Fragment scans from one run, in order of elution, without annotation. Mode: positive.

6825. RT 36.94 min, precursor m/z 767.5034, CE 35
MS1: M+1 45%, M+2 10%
Small at m/z 656.437 741.489.
Large at m/z 751.298.

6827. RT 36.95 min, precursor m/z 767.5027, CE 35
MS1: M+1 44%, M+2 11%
Small at m/z 722.331.
Medium at m/z 654.239 731.391 739.301.
Large at m/z 749.334 750.351.

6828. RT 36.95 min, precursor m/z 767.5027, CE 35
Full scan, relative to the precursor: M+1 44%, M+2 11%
Small at m/z 731.423.
Medium at m/z 654.281 739.316 751.291.
Large at m/z 749.402 750.377.

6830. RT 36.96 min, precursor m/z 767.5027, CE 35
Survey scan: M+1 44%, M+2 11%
Small at m/z 654.281.
Medium at m/z 739.303 751.306.
Large at m/z 749.337 750.352.

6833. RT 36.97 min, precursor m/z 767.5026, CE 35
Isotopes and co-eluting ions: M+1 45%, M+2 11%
Small at m/z 722.262.
Medium at m/z 654.267 731.520 739.167.
Large at m/z 749.312 750.318.

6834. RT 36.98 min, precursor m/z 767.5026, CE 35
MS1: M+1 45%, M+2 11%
Small at m/z 722.339 731.373.
Medium at m/z 654.252 739.285 751.402.
Large at m/z 749.282 750.312.

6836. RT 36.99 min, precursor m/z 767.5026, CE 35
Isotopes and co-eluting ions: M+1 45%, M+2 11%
Small at m/z 654.331.
Medium at m/z 739.268 751.364.
Large at m/z 749.358 750.359.

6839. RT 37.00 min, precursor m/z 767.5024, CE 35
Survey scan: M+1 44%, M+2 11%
Small at m/z 636.321.
Medium at m/z 654.250 731.457 739.201.
Large at m/z 749.340 750.317.

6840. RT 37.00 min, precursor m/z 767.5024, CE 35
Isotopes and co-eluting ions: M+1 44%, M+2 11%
Small at m/z 731.382.
Medium at m/z 654.256 739.306 751.395.
Large at m/z 749.358 750.363.

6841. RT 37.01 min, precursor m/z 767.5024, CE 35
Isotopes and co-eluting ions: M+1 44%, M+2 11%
Small at m/z 722.357.
Medium at m/z 654.274 739.298 751.346.
Large at m/z 749.339 750.370.

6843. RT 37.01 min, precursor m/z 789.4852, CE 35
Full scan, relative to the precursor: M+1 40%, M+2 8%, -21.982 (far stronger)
Medium at m/z 717.564 727.461 762.591 772.511.
Large at m/z 745.480 746.554 761.509 771.483.

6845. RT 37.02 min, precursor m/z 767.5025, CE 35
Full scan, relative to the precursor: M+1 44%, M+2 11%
Small at m/z 636.225.
Medium at m/z 654.264 731.387 739.272.
Large at m/z 749.278 750.329.

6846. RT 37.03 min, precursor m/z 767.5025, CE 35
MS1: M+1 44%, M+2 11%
Medium at m/z 654.271 731.431 739.235 751.305.
Large at m/z 749.364 750.330.

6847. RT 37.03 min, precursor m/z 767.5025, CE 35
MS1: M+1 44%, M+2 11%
Small at m/z 740.353.
Medium at m/z 654.315 739.264 751.328.
Large at m/z 749.407 750.340.

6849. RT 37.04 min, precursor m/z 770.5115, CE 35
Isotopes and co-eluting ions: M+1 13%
Small at m/z 734.522 742.293.
Medium at m/z 750.204.
Large at m/z 752.337.

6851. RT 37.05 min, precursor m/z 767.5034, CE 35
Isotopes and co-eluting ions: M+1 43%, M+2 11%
Small at m/z 636.250 722.289.
Medium at m/z 654.247 731.349 739.327.
Large at m/z 749.287 750.448.

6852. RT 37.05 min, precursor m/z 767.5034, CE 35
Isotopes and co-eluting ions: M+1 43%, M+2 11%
Small at m/z 722.267 731.363.
Medium at m/z 654.259 739.305 751.449.
Large at m/z 749.272 750.303.

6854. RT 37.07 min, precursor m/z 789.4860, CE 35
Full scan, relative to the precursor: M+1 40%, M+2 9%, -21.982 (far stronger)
Medium at m/z 717.543 727.494 762.586 772.510.
Large at m/z 745.479 746.567 761.494 771.475.

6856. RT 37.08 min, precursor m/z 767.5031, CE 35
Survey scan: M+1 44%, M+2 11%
Small at m/z 731.329.
Medium at m/z 654.296 739.206.
Large at m/z 749.345 750.324.

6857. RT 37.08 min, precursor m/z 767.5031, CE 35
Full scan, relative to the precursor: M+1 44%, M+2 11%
Medium at m/z 654.277 739.266 751.466.
Large at m/z 749.323 750.336.

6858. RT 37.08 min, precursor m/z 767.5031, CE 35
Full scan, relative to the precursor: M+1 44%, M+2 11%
Medium at m/z 654.285 739.391 751.359.
Large at m/z 749.383 750.320.

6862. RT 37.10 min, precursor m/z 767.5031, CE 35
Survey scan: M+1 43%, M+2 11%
Small at m/z 636.236 731.339.
Medium at m/z 654.243 739.312.
Large at m/z 749.325 750.353.

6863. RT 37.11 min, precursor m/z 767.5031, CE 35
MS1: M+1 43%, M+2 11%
Small at m/z 723.349 731.358.
Medium at m/z 654.226 739.309 751.356.
Large at m/z 749.321 750.356.

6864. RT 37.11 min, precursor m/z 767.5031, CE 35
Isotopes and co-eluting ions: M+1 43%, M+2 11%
Medium at m/z 654.276 739.300 751.327.
Large at m/z 749.371 750.350.

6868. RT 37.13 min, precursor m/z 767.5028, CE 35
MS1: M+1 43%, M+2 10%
Small at m/z 636.267 722.276.
Medium at m/z 654.244 731.436 739.217.
Large at m/z 749.334 750.301.

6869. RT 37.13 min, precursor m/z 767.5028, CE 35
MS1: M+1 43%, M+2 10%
Small at m/z 731.427.
Medium at m/z 654.250 739.407 751.323.
Large at m/z 749.362 750.337.

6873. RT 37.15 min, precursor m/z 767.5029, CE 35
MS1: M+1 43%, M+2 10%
Small at m/z 722.264 731.369.
Medium at m/z 654.272 739.315.
Large at m/z 749.312 750.414.

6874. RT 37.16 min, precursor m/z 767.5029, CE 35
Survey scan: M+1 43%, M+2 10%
Small at m/z 722.261 731.349.
Medium at m/z 654.327 739.248 751.401.
Large at m/z 749.322 750.331.

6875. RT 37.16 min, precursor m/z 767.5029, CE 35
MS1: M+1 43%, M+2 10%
Small at m/z 654.300.
Medium at m/z 739.272 751.352.
Large at m/z 749.384 750.352.

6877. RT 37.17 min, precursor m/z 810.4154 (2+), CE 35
Small at m/z 793.555 994.367.
Medium at m/z 666.070 722.661 788.071 1065.436 1165.463 1221.458 1222.533.
Large at m/z 679.792 680.422 736.629 801.942 1164.436.

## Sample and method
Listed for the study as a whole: Jatropha curcas, blank sample
MS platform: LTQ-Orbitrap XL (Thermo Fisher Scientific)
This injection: dev stage: stage 3; isolate: KDRI2022_SE15_JC0003; organism: Jatropha curcas
Study: Comparison of fruit metabolites among developmental stages of Jatropha curcas
